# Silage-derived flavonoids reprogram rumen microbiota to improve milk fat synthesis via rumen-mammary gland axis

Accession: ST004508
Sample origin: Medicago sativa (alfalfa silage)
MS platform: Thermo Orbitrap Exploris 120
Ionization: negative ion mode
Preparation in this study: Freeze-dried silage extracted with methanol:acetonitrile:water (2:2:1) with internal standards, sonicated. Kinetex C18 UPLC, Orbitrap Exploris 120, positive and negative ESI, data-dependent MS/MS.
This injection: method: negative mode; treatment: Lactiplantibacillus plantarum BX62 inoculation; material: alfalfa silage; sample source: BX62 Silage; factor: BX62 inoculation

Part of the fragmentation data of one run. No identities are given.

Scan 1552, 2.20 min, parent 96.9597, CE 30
No.|m/z (Th)|RelativeIntensity
1|78.9588|82
2|96.9598|999

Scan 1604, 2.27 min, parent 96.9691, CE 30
No.|m/z (Th)|RelativeIntensity
1|78.9588|999

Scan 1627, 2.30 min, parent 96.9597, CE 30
No.|m/z (Th)|RelativeIntensity
1|78.9588|85
2|96.9598|999

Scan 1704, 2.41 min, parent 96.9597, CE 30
No.|m/z (Th)|RelativeIntensity
1|78.9588|85
2|96.9598|999

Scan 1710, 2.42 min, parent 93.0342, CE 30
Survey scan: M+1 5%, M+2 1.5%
No.|m/z (Th)|RelativeIntensity
1|92.0504|6
2|93.0342|999

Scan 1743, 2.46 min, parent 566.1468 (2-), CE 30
No.|m/z (Th)|RelativeIntensity
1|125.0238|293
2|127.0394|999
3|139.0030|585
4|145.0501|352
5|155.0342|663
6|157.0136|240
7|173.0444|292
8|175.0239|855
9|199.0239|982
10|217.0340|414
11|421.1225|698
12|514.1230|316
13|709.1781|372
14|727.1903|789

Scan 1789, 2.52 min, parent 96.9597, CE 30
No.|m/z (Th)|RelativeIntensity
1|69.0344|5
2|78.9588|89
3|96.9598|999

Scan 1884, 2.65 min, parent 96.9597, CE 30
No.|m/z (Th)|RelativeIntensity
1|69.0344|8
2|78.9588|96
3|95.0496|7
4|96.9598|999

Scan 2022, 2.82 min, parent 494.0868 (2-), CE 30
No.|m/z (Th)|RelativeIntensity
1|113.0240|126
2|175.0235|30
3|175.0396|43
4|193.0336|39
5|193.0500|85
6|285.0391|999
7|286.0423|124
8|351.0551|74
9|397.0575|52
10|406.0630|35
11|494.0854|38
12|509.0756|127
13|527.0900|74
14|703.1333|91

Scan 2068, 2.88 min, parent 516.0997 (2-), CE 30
No.|m/z (Th)|RelativeIntensity
1|113.0240|187
2|175.0236|35
3|175.0396|64
4|193.0342|60
5|193.0504|56
6|299.0181|70
7|314.0418|224
8|315.0481|85
9|329.0652|999
10|330.0685|150
11|351.0561|111
12|509.0757|187
13|527.0908|82
14|703.1324|98

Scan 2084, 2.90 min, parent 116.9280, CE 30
No.|m/z (Th)|RelativeIntensity
1|73.0292|116
2|74.0246|7
3|99.0086|13
4|99.9254|38
5|116.9281|999

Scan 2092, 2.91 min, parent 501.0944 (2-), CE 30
No.|m/z (Th)|RelativeIntensity
1|113.0240|167
2|157.0135|34
3|175.0396|69
4|193.0341|51
5|193.0503|48
6|284.0315|229
7|285.0376|82
8|299.0547|999
9|300.0581|151
10|351.0557|95
11|509.0759|187
12|527.0911|84
13|703.1337|107

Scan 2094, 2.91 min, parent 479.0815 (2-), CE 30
No.|m/z (Th)|RelativeIntensity
1|113.0240|178
2|145.0289|93
3|163.0394|48
4|175.0237|54
5|193.0326|60
6|269.0445|361
7|285.0393|999
8|286.0425|141
9|351.0552|139
10|397.0577|50
11|479.0803|52
12|509.0763|135
13|527.0873|143
14|673.1223|74

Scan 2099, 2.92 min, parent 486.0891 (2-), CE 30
No.|m/z (Th)|RelativeIntensity
1|113.0240|128
2|175.0396|32
3|193.0339|42
4|193.0505|33
5|195.0653|70
6|269.0442|999
7|270.0476|134
8|351.0552|72
9|509.0759|132
10|527.0908|54
11|703.1318|68

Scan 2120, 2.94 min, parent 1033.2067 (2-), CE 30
No.|m/z (Th)|RelativeIntensity
1|157.0135|105
2|175.0238|97
3|193.0342|201
4|193.0507|83
5|329.0650|75
6|351.0553|216
7|465.0870|63
8|509.0757|850
9|510.0791|86
10|527.0920|267
11|703.1326|999
12|704.1353|150
13|839.1479|122
14|1033.2050|473

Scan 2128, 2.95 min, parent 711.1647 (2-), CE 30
No.|m/z (Th)|RelativeIntensity
1|165.0550|125
2|193.0511|258
3|195.0658|115
4|314.0420|124
5|315.0493|77
6|329.0652|999
7|330.0684|143
8|351.0566|110
9|509.0764|258
10|516.0984|199
11|516.6009|75
12|527.0893|132
13|703.1324|312
14|704.1340|85

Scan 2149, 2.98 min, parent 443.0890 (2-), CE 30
No.|m/z (Th)|RelativeIntensity
1|99.0084|98
2|113.0240|133
3|164.0471|153
4|175.0241|49
5|205.0498|98
6|223.0602|389
7|224.0638|43
8|299.0182|92
9|314.0418|292
10|315.0475|82
11|329.0651|999
12|330.0686|161
13|333.0448|80
14|351.0556|48

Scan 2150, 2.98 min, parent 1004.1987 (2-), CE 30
No.|m/z (Th)|RelativeIntensity
1|157.0136|131
2|175.0238|122
3|193.0343|281
4|193.0507|87
5|351.0552|303
6|509.0758|999
7|510.0791|259
8|527.0909|317
9|528.0947|83
10|673.1224|142
11|703.1328|832
12|704.1356|390
13|809.1376|91
14|1004.1978|367

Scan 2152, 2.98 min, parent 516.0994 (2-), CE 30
No.|m/z (Th)|RelativeIntensity
1|113.0240|158
2|175.0396|58
3|193.0342|61
4|193.0507|47
5|299.0186|51
6|314.0417|191
7|315.0484|74
8|329.0652|999
9|330.0687|135
10|351.0562|103
11|509.0755|167
12|516.0983|42
13|527.0899|82
14|703.1321|98

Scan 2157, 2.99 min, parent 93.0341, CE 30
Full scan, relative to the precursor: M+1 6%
No.|m/z (Th)|RelativeIntensity
1|93.0341|999

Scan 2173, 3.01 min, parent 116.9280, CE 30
No.|m/z (Th)|RelativeIntensity
1|73.0293|123
2|74.0246|10
3|99.0085|14
4|99.9254|38
5|116.9281|999

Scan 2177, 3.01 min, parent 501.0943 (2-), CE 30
No.|m/z (Th)|RelativeIntensity
1|113.0239|273
2|145.0289|93
3|193.0324|108
4|284.0313|204
5|299.0547|999
6|300.0587|143
7|314.0419|155
8|329.0651|760
9|330.0683|117
10|351.0553|166
11|509.0762|318
12|527.0886|160
13|673.1188|67
14|703.1328|138

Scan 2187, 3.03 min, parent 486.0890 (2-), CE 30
No.|m/z (Th)|RelativeIntensity
1|113.0239|142
2|175.0396|30
3|193.0341|54
4|193.0504|34
5|269.0442|999
6|270.0475|134
7|299.0546|110
8|351.0557|86
9|509.0759|183
10|510.0798|30
11|527.0894|73
12|703.1317|110
13|704.1359|31

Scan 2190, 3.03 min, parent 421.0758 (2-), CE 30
No.|m/z (Th)|RelativeIntensity
1|99.0084|105
2|113.0240|102
3|164.0472|105
4|179.0341|120
5|205.0499|68
6|208.0367|42
7|223.0602|275
8|285.0391|999
9|286.0423|136
10|315.0497|89
11|329.0653|64
12|333.0449|50
13|351.0552|51
14|443.0596|46

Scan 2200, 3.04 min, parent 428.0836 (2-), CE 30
No.|m/z (Th)|RelativeIntensity
1|99.0084|112
2|113.0240|166
3|149.0235|48
4|164.0472|173
5|175.0240|48
6|205.0498|105
7|223.0602|373
8|284.0314|340
9|285.0367|79
10|299.0547|999
11|300.0582|148
12|329.0648|84
13|333.0454|57
14|351.0550|51

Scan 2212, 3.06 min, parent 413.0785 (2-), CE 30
No.|m/z (Th)|RelativeIntensity
1|99.0084|79
2|113.0240|119
3|149.0238|42
4|164.0472|127
5|175.0238|36
6|205.0499|79
7|208.0368|32
8|223.0603|335
9|269.0442|999
10|270.0477|131
11|285.0389|71
12|299.0547|41
13|333.0448|63
14|351.0552|45

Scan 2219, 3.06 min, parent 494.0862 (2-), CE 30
No.|m/z (Th)|RelativeIntensity
1|113.0240|205
2|163.0397|54
3|175.0396|53
4|193.0340|54
5|193.0502|55
6|285.0392|999
7|286.0428|138
8|299.0545|108
9|315.0497|151
10|329.0652|133
11|351.0553|99
12|509.0754|116
13|527.0890|82
14|703.1332|65

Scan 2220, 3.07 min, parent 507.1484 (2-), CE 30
No.|m/z (Th)|RelativeIntensity
1|108.0214|131
2|150.0315|329
3|152.0108|881
4|165.0550|976
5|193.0499|311
6|195.0654|573
7|296.0706|999
8|296.5723|234
9|373.1274|124
10|399.0912|629
11|417.1016|262
12|593.1476|276
13|819.2314|382
14|820.2389|141

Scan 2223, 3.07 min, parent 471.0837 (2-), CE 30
No.|m/z (Th)|RelativeIntensity
1|99.0084|33
2|113.0240|137
3|145.0289|70
4|163.0393|50
5|193.0339|56
6|269.0443|999
7|270.0477|138
8|351.0553|88
9|509.0757|135
10|527.0864|72
11|673.1229|85

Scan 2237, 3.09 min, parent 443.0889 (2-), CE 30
No.|m/z (Th)|RelativeIntensity
1|99.0083|81
2|113.0239|129
3|164.0470|143
4|175.0239|55
5|205.0497|109
6|208.0368|38
7|223.0601|395
8|299.0180|75
9|314.0418|252
10|315.0473|83
11|329.0650|999
12|330.0684|153
13|333.0451|86
14|351.0547|52

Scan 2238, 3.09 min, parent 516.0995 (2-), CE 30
No.|m/z (Th)|RelativeIntensity
1|113.0239|175
2|175.0394|67
3|179.0341|92
4|191.0553|111
5|193.0503|52
6|314.0416|188
7|315.0482|78
8|329.0649|999
9|330.0684|159
10|351.0557|118
11|353.0859|131
12|509.0755|186
13|527.0901|88
14|703.1327|109

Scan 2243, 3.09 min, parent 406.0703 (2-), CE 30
No.|m/z (Th)|RelativeIntensity
1|99.0084|103
2|113.0240|97
3|134.0361|96
4|165.0547|52
5|175.0390|84
6|193.0502|297
7|251.1278|44
8|284.0308|53
9|285.0392|999
10|286.0428|125
11|299.0547|112
12|315.0494|45
13|333.0446|59
14|351.0557|55

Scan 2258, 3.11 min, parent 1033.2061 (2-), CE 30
No.|m/z (Th)|RelativeIntensity
1|157.0135|99
2|175.0237|97
3|193.0343|207
4|193.0508|92
5|329.0649|85
6|333.0448|67
7|351.0551|233
8|509.0756|870
9|510.0789|82
10|527.0917|274
11|703.1324|999
12|704.1354|160
13|839.1473|116
14|1033.2036|512

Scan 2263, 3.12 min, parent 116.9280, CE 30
No.|m/z (Th)|RelativeIntensity
1|73.0292|121
2|74.0246|7
3|99.0084|13
4|99.9254|34
5|116.9281|999

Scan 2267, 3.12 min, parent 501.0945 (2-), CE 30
No.|m/z (Th)|RelativeIntensity
1|113.0240|221
2|145.0290|63
3|193.0316|88
4|284.0311|200
5|285.0371|65
6|299.0546|999
7|300.0583|138
8|314.0422|89
9|329.0651|479
10|330.0686|70
11|351.0556|152
12|509.0760|247
13|527.0889|137
14|703.1329|120

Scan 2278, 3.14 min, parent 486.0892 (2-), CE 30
No.|m/z (Th)|RelativeIntensity
1|113.0240|200
2|145.0291|47
3|193.0320|73
4|269.0442|999
5|270.0475|142
6|284.0311|102
7|299.0546|474
8|300.0580|77
9|351.0556|134
10|509.0754|235
11|510.0803|43
12|527.0886|113
13|673.1219|45
14|703.1323|111

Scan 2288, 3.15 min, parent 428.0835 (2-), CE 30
No.|m/z (Th)|RelativeIntensity
1|99.0084|120
2|113.0240|167
3|134.0367|126
4|175.0395|91
5|193.0500|432
6|223.0602|128
7|284.0314|90
8|299.0548|350
9|314.0417|257
10|315.0471|82
11|329.0650|999
12|330.0685|157
13|333.0449|106
14|351.0551|69

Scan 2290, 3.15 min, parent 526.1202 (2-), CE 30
No.|m/z (Th)|RelativeIntensity
1|113.0239|267
2|134.0368|155
3|150.0315|189
4|165.0549|463
5|175.0235|108
6|193.0502|556
7|195.0655|150
8|314.0416|270
9|315.0468|79
10|329.0651|999
11|330.0682|146
12|333.0450|224
13|341.1010|113
14|351.0547|110

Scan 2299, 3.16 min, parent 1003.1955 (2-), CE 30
No.|m/z (Th)|RelativeIntensity
1|157.0135|113
2|175.0238|106
3|193.0339|261
4|333.0445|77
5|351.0550|278
6|465.0861|83
7|509.0754|999
8|510.0786|100
9|527.0894|313
10|673.1221|404
11|703.1323|881
12|704.1346|139
13|809.1378|88
14|1003.1940|706

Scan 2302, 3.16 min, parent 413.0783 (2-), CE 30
No.|m/z (Th)|RelativeIntensity
1|99.0084|130
2|113.0240|180
3|163.0394|116
4|164.0471|99
5|193.0511|125
6|223.0603|298
7|269.0443|999
8|270.0475|145
9|284.0312|104
10|299.0548|360
11|314.0422|81
12|329.0653|257
13|333.0449|103
14|351.0555|81

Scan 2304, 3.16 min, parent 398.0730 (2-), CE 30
No.|m/z (Th)|RelativeIntensity
1|85.0292|42
2|99.0083|81
3|113.0240|108
4|134.0367|132
5|149.0602|36
6|175.0232|31
7|175.0394|90
8|193.0500|335
9|269.0442|999
10|270.0476|134
11|285.0391|88
12|333.0446|58
13|351.0558|38

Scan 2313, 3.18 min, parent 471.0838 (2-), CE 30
No.|m/z (Th)|RelativeIntensity
1|99.0084|31
2|113.0240|136
3|145.0289|69
4|163.0394|50
5|175.0239|32
6|193.0343|66
7|269.0442|999
8|270.0476|132
9|351.0552|84
10|509.0758|141
11|527.0865|64
12|673.1223|81

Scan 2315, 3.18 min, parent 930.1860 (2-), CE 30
No.|m/z (Th)|RelativeIntensity
1|165.0549|191
2|175.0244|223
3|193.0512|999
4|329.0644|460
5|333.0450|447
6|351.0552|328
7|509.0757|764
8|527.0992|911
9|528.1039|161
10|703.1326|715
11|704.1317|153
12|857.1742|234
13|1003.1938|459
14|1004.2047|191

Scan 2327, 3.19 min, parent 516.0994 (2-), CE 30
No.|m/z (Th)|RelativeIntensity
1|113.0239|186
2|173.0446|187
3|175.0388|67
4|179.0341|136
5|299.0182|75
6|314.0417|205
7|315.0484|85
8|329.0650|999
9|330.0685|151
10|351.0551|91
11|353.0860|240
12|509.0756|190
13|527.0901|93
14|703.1325|115

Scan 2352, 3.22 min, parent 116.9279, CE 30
No.|m/z (Th)|RelativeIntensity
1|73.0292|131
2|74.0245|6
3|99.0084|14
4|99.9254|35
5|116.9280|999

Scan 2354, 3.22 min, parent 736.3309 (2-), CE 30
No.|m/z (Th)|RelativeIntensity
1|157.0614|63
2|245.0924|76
3|286.1033|88
4|320.0906|599
5|321.0924|63
6|371.0903|86
7|706.3196|999
8|706.8216|676
9|707.3219|197
10|1101.5375|66
11|1119.5537|462
12|1120.5583|245
13|1413.6503|154
14|1414.6444|114

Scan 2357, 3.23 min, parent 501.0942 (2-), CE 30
No.|m/z (Th)|RelativeIntensity
1|113.0240|262
2|145.0289|134
3|193.0330|119
4|284.0311|124
5|299.0547|689
6|300.0583|100
7|314.0417|194
8|315.0479|88
9|329.0651|999
10|330.0685|163
11|351.0551|200
12|509.0757|290
13|527.0876|167
14|673.1234|102

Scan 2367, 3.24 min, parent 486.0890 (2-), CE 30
No.|m/z (Th)|RelativeIntensity
1|113.0240|188
2|145.0289|48
3|175.0235|48
4|193.0325|77
5|269.0443|999
6|270.0478|130
7|284.0311|99
8|299.0546|491
9|300.0580|69
10|351.0558|133
11|509.0755|232
12|527.0890|109
13|673.1219|56
14|703.1327|124

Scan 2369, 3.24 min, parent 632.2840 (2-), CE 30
No.|m/z (Th)|RelativeIntensity
1|205.0707|28
2|299.0545|101
3|623.2787|31
4|632.2835|999
5|763.4232|59
6|764.4274|32
7|781.4352|66
8|782.4368|28
9|863.4392|33
10|877.4495|35
11|895.4647|99
12|896.4689|39
13|939.4538|108
14|940.4575|46

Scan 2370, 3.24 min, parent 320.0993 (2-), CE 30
No.|m/z (Th)|RelativeIntensity
1|85.0292|146
2|96.9597|999
3|128.0346|53
4|129.0187|79
5|152.0108|480
6|187.0966|79
7|197.1176|79
8|239.1280|259
9|240.1311|76
10|399.0912|555
11|400.0946|86
12|417.1026|168
13|581.1847|483
14|582.1891|122

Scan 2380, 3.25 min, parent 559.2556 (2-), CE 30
No.|m/z (Th)|RelativeIntensity
1|161.0448|19
2|221.0658|21
3|469.2226|18
4|559.2556|999
5|763.4238|53
6|764.4262|22
7|781.4345|72
8|782.4406|35
9|863.4373|46
10|877.4553|33
11|895.4641|88
12|896.4667|37
13|939.4560|94
14|940.4579|52

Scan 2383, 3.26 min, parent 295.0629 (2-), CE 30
No.|m/z (Th)|RelativeIntensity
1|81.0343|459
2|96.9597|229
3|101.0240|296
4|130.0868|177
5|142.0868|130
6|223.0421|990
7|223.5436|205
8|255.0287|132
9|284.0315|892
10|285.0390|999
11|286.0428|129
12|447.0915|477
13|489.1018|635
14|490.1052|133

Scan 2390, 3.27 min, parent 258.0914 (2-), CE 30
No.|m/z (Th)|RelativeIntensity
1|59.0136|999
2|75.0084|143
3|85.0293|123
4|87.0085|93
5|113.0240|205
6|133.0577|379
7|195.1381|181
8|207.1017|394
9|213.1487|69
10|215.1068|97
11|239.1277|106
12|249.0603|233
13|267.0710|238
14|457.1705|240

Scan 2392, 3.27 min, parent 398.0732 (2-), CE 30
No.|m/z (Th)|RelativeIntensity
1|85.0292|44
2|99.0084|77
3|113.0240|101
4|134.0368|90
5|149.0600|31
6|163.0391|43
7|175.0234|40
8|175.0395|67
9|193.0500|329
10|269.0443|999
11|270.0477|138
12|299.0547|94
13|333.0447|71
14|351.0552|43

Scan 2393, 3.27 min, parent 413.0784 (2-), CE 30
No.|m/z (Th)|RelativeIntensity
1|96.9597|330
2|99.0083|124
3|113.0239|203
4|119.0498|155
5|145.0288|130
6|163.0394|492
7|193.0507|175
8|256.9961|103
9|284.0313|133
10|299.0547|450
11|314.0417|287
12|329.0650|999
13|330.0685|165
14|333.0446|132

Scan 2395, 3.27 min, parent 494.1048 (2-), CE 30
No.|m/z (Th)|RelativeIntensity
1|113.0239|353
2|175.0396|382
3|193.0514|224
4|269.0442|326
5|284.0308|171
6|285.0390|194
7|299.0546|999
8|300.0587|138
9|351.0546|174
10|397.0756|284
11|406.0810|430
12|461.1069|431
13|494.1046|582
14|513.1072|245

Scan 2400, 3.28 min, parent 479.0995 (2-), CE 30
No.|m/z (Th)|RelativeIntensity
1|113.0240|266
2|145.0289|131
3|175.0397|231
4|193.0518|136
5|269.0443|999
6|270.0479|127
7|285.0393|158
8|299.0545|179
9|351.0553|118
10|382.0703|188
11|391.0769|177
12|431.0963|419
13|479.0983|254
14|513.1064|283

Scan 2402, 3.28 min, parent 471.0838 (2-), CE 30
No.|m/z (Th)|RelativeIntensity
1|99.0084|37
2|113.0240|140
3|145.0289|74
4|163.0394|48
5|175.0239|33
6|193.0342|50
7|269.0443|999
8|270.0476|140
9|351.0553|91
10|509.0761|147
11|527.0857|76
12|673.1218|90

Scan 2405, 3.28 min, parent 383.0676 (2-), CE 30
No.|m/z (Th)|RelativeIntensity
1|85.0292|38
2|99.0084|67
3|113.0240|98
4|119.0497|149
5|145.0289|132
6|163.0394|382
7|175.0241|35
8|269.0443|999
9|270.0476|147
10|285.0392|112
11|333.0447|56
12|351.0550|44

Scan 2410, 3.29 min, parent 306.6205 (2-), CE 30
No.|m/z (Th)|RelativeIntensity
1|113.9954|111
2|119.0498|999
3|135.0446|953
4|145.0291|167
5|161.0238|297
6|225.6053|128
7|233.6021|172
8|246.5918|436
9|247.0940|136
10|306.6204|450
11|332.1599|225
12|358.1392|424
13|359.1435|84
14|494.1920|109
